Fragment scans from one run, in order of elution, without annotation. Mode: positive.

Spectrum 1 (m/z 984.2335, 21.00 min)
684.628/11 770.977/18 786.942/29 844.953/28 846.531/12 861.031/10
876.441/15 877.098/59 926.428/9 933.046/52 938.620/9 948.519/33
949.152/100 965.583/8

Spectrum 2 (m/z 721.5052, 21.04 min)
184.042/100 186.156/28 381.264/16 433.781/18 465.217/18 480.890/31
493.383/30 547.225/15 613.389/17 636.832/39 662.806/15 663.622/33
673.724/28 704.472/18

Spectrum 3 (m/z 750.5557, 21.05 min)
125.000/2 184.073/100 185.077/24 186.077/9 495.247/1 496.248/1
551.326/2 605.458/1 607.382/1

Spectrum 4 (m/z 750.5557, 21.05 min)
184.013/100 185.067/20 186.085/4 483.674/2 625.477/5 626.521/7
663.543/12 664.608/2 690.798/2 692.537/3 714.196/2 720.102/2
732.620/5 741.031/2

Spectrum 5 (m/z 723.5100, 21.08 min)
185.009/2 449.340/2 511.580/2 599.589/14 607.403/6 608.474/3
625.668/3 638.462/4 663.451/63 664.445/100 665.381/5 694.104/2
705.428/24 706.501/20

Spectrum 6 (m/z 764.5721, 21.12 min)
102.127/100 184.073/7 185.076/1 551.310/1 746.437/1

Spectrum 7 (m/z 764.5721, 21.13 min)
184.099/73 404.313/19 482.434/23 500.510/22 583.642/24 584.600/19
663.376/67 679.692/19 704.531/20 706.607/27 745.491/32 746.430/100
747.516/86 748.511/29

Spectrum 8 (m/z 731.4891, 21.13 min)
96.099/1 124.999/3 184.073/100 231.960/1 237.079/3 398.324/1
495.265/31 531.372/1 551.328/54 607.391/31 663.454/6 710.454/1
712.496/2 731.497/34

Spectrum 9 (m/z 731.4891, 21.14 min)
184.002/13 607.540/2 663.436/100 664.202/1 671.400/3 673.446/2
682.049/2 712.664/1 713.750/8 714.628/1

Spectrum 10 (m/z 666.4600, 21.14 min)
224.955/2 440.207/5 441.208/11 442.209/7 495.260/4 496.270/27
497.272/100 498.275/98 552.331/12 553.335/57 554.338/93 558.720/2
609.393/7 610.400/32

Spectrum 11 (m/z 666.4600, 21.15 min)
552.404/1 553.359/8 554.363/13 608.571/5 609.571/40 610.413/100
611.023/3

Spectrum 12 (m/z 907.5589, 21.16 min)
181.026/8 283.110/3 313.120/17 369.183/26 419.256/18 551.351/3
557.207/25 558.210/3 607.413/100 608.417/17 613.269/54 614.274/7
669.332/31 670.337/5

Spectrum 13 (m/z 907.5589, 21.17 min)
607.394/100 608.152/2 613.289/9 669.313/24 851.479/24

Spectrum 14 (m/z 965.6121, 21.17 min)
313.119/4 369.183/9 419.255/6 557.207/10 607.412/100 608.415/25
613.268/41 614.270/8 665.452/5 669.331/39 670.336/9 851.494/4
907.564/9 908.562/3

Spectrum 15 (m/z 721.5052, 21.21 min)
184.069/100 185.066/7 186.113/10 255.307/2 390.967/2 422.675/2
482.462/3 643.677/2 646.201/3 663.366/3 677.794/2 685.543/5
703.051/2 703.731/2

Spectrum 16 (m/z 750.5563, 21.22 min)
184.014/66 185.088/15 483.516/16 561.541/14 609.699/20 625.475/19
663.579/24 691.532/100 692.541/33 707.505/24 717.027/11 731.843/14
732.776/25 733.600/12

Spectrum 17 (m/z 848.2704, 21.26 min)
149.045/9 184.073/6 207.032/5 223.063/13 225.042/7 266.998/25
281.051/36 285.009/22 299.061/13 341.017/48 355.070/100 359.028/18
371.100/5 429.087/9

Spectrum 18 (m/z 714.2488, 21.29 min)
207.024/6 221.054/2 223.014/2 237.079/100 311.078/14 355.060/6
371.084/14 385.092/6 429.045/2 445.075/6 459.143/5 533.218/3
607.121/3 682.287/1

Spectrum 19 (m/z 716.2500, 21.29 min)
149.045/1 163.061/2 184.073/2 207.068/1 221.084/3 223.066/1
237.079/100 238.080/27 239.076/32 311.098/4 312.100/2 313.095/3

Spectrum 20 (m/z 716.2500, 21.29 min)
207.065/7 237.070/100 238.047/36 239.040/45 311.146/12 312.085/6
313.152/10 355.031/6 357.145/6 371.086/9 373.039/9 447.091/7
461.185/5 609.107/5

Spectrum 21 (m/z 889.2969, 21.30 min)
184.154/20 506.424/40 507.415/37 528.353/19 603.370/18 604.298/100
605.294/38 768.737/40 829.797/15 831.695/36 850.809/43 852.685/40
870.729/21 880.065/23

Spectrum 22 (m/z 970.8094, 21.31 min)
182.032/3 314.126/8 369.183/9 370.189/10 482.507/12 558.213/18
614.275/46 614.595/3 615.281/6 669.657/7 670.340/28 670.663/100
671.340/5 671.668/8

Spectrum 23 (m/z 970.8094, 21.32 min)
614.254/9 670.024/37 670.656/100 913.772/4 914.722/23

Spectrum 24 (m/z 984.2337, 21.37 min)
283.193/21 284.261/13 772.059/29 786.964/17 788.055/36 845.815/12
877.531/79 878.158/100 894.570/10 895.660/12 926.426/15 950.080/13
967.452/19 968.086/31

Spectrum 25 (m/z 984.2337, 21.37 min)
133.086/6 221.028/3 251.143/4 255.232/86 256.235/43 283.263/100
284.266/57 285.271/5 531.837/4 585.518/4 664.595/4 813.839/4
893.528/5 894.582/4

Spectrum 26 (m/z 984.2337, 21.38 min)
255.203/46 256.205/18 283.220/57 284.193/26 771.209/21 787.164/38
845.084/12 875.874/12 877.050/100 893.671/40 894.661/20 966.098/17
966.923/37 967.960/12

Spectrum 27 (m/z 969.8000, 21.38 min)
182.032/3 313.120/3 314.126/8 369.182/10 370.189/9 481.500/11
558.212/17 613.596/3 614.275/44 615.282/2 668.649/9 669.657/100
670.337/28 913.745/2

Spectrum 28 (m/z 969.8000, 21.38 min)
613.453/1 614.303/8 668.832/14 669.691/100 670.345/25 671.408/2
912.834/3 913.787/25

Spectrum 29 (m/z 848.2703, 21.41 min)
184.073/41 223.062/9 237.079/13 266.999/16 281.051/39 285.010/28
299.064/14 341.017/43 355.070/100 359.028/12 429.084/9 464.350/14
490.366/38 491.366/10

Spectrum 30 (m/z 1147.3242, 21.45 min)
355.104/15 356.125/6 357.148/6 429.200/19 430.116/9 431.174/9
445.177/8 447.240/6 577.452/8 1096.011/6 1097.350/6 1110.512/9
1111.575/17 1113.185/100

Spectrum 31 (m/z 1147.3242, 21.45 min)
281.068/13 340.964/9 354.966/36 356.031/26 429.072/47 430.107/28
445.081/17 503.007/22 504.183/28 519.164/8 577.081/9 1110.873/46
1111.614/20 1112.265/100

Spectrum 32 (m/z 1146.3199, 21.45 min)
264.929/7 281.005/9 341.081/22 355.174/68 371.150/18 415.190/10
429.122/64 445.240/14 503.110/23 519.056/7 873.374/7 1109.807/27
1110.727/76 1111.458/100

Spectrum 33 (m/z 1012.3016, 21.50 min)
147.066/10 149.045/16 221.084/11 223.064/11 225.043/10 237.079/70
266.999/31 281.051/47 285.009/30 299.061/19 341.017/66 355.070/100
359.028/26 429.088/10

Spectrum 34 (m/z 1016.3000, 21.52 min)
280.945/16 355.034/16 356.001/17 357.016/20 429.035/22 430.062/26
431.049/41 432.085/20 504.108/21 505.040/42 506.062/19 966.481/30
967.199/100 981.130/39

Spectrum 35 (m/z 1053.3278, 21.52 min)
460.411/30 604.401/16 822.635/41 836.772/37 918.687/23 936.576/49
938.517/89 939.142/84 966.211/20 968.289/55 994.750/35 1000.616/23
1018.310/50 1036.864/100

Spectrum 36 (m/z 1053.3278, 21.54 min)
387.083/8 561.184/18 578.081/11 743.135/14 770.964/15 831.055/29
906.457/35 965.066/100 978.803/28 990.541/23 993.787/9 995.777/16
1017.768/73 1035.759/42

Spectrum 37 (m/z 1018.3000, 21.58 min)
957.568/74 1002.226/100

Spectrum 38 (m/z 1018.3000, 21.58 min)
281.158/18 283.085/21 357.155/28 358.053/18 430.061/21 431.082/41
432.084/35 433.114/35 505.115/30 506.103/35 507.139/40 968.705/78
969.336/100 983.108/52

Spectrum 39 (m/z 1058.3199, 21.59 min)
325.815/83 803.378/49 819.882/29 862.715/28 903.127/55 905.230/33
928.643/50 929.565/44 937.153/24 1000.431/100 1020.564/24 1022.526/72
1039.535/29 1040.595/66

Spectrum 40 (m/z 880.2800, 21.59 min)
163.060/5 207.032/1 207.069/3 221.084/1 223.064/3 225.044/1
237.079/100 238.080/27 239.076/23 281.051/2 311.098/6 312.099/3
313.095/2

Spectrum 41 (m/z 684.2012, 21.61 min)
147.066/12 149.045/19 207.032/12 221.084/40 225.043/17 239.095/8
266.999/11 281.051/19 285.010/11 341.018/100 355.070/57 359.028/43
400.985/15 429.089/34

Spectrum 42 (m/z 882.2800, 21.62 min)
163.060/6 207.069/3 208.068/1 223.063/3 225.059/2 237.079/100
238.080/48 239.076/61 240.077/10 241.072/4 281.052/1 311.098/5
312.098/3 313.095/6

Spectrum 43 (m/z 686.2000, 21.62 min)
149.045/38 221.084/58 225.043/27 281.051/24 341.018/92 342.018/55
343.016/100 355.070/44 356.071/25 357.068/51 359.029/39 360.029/23
361.026/41 431.087/30

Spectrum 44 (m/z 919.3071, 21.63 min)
492.435/15 619.470/22 635.391/19 776.477/22 784.765/23 830.478/19
831.172/82 833.741/30 834.704/33 859.558/40 860.651/100 861.630/72
901.643/21 902.542/17

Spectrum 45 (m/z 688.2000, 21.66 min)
342.035/6 343.036/16 344.033/7 345.019/6 355.072/6 356.092/8
357.083/22 358.089/10 359.079/11 429.145/19 430.146/29 431.117/100
432.104/63 433.081/81

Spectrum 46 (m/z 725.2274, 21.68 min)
250.243/24 262.188/12 298.318/13 469.269/12 544.747/39 545.575/10
546.507/19 600.740/12 627.712/11 667.795/13 681.499/100 682.452/43
707.666/12 708.657/16

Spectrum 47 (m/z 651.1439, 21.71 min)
207.131/16 221.123/100 225.103/18 281.202/20 282.325/40 295.032/15
355.057/76 367.242/17 415.095/17 428.996/36 469.461/18 489.164/81
562.894/48 593.619/16

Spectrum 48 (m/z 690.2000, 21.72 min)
149.045/28 221.084/27 223.080/46 343.015/79 344.015/73 345.013/100
346.014/28 357.067/44 358.067/34 359.066/49 361.027/38 362.027/28
363.023/38 433.085/37

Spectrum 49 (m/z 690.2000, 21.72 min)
343.026/8 344.109/8 345.008/13 357.075/12 358.065/11 359.028/15
359.962/5 361.028/5 430.098/7 431.061/44 432.076/47 433.049/100
434.047/45 435.049/47

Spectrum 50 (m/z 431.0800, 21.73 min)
341.006/15 342.062/14 343.033/100 358.976/1 360.111/2 360.989/8

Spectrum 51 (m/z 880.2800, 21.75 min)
163.061/4 207.029/1 207.068/3 223.063/3 237.079/100 238.080/25
239.076/22 281.050/2 311.098/4 312.098/2 313.094/2 355.066/1

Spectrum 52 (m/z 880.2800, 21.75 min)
237.115/10 238.051/4 239.008/3 311.144/1 312.186/1 608.224/2
609.090/3 829.647/4 830.519/14 831.188/100

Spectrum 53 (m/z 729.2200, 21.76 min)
96.032/13 151.985/13 153.845/14 338.963/15 339.289/100 340.292/52
348.723/13 355.389/13 497.868/14 540.825/15 552.456/13 710.491/24

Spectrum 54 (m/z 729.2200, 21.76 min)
292.272/3 339.296/12 340.332/8 371.266/3 390.257/100 391.376/29
442.300/2 515.848/3 565.480/5 566.540/6 693.836/4 709.993/3
710.710/10 711.596/29

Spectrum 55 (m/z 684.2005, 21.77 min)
147.066/12 149.045/19 207.032/12 221.084/40 225.043/18 239.095/8
266.999/11 281.051/18 285.009/10 341.018/100 355.070/54 359.028/43
400.984/15 429.088/32

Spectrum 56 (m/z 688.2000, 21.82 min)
341.079/6 343.033/14 343.999/5 345.120/6 355.078/6 356.158/8
357.073/19 358.108/9 359.095/9 429.063/16 430.154/25 431.123/100
432.105/49 433.107/91

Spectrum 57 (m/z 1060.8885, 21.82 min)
232.912/2 245.095/3 246.099/3 298.700/2 402.215/11 448.784/2
562.444/2 701.682/2 702.688/100 727.747/2 823.226/2 840.552/2
855.885/2 966.455/2

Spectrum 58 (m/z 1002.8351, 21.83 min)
189.031/6 190.037/4 241.062/2 242.068/2 245.094/15 246.100/15
301.156/1 302.162/3 401.209/4 402.215/29 403.218/4 701.679/4
702.689/100 703.693/16

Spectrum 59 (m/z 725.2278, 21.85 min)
95.085/4 136.180/3 146.982/100 198.052/3 214.059/22 222.266/3
289.856/3 468.387/3 496.147/3 522.072/4 579.533/37 601.518/20
642.229/3 694.660/4

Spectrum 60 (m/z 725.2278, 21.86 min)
214.048/2 311.331/2 424.259/4 514.659/5 562.760/2 579.619/13
600.429/2 601.564/100 681.473/3 694.759/3 695.672/2 706.480/2
707.674/5 708.568/3

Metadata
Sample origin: Homo sapiens
Mass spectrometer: LTQ Velos ETD
Method: LC-MS/MS lipidomics, positive mode
Material: cerebrospinal fluid
Clinical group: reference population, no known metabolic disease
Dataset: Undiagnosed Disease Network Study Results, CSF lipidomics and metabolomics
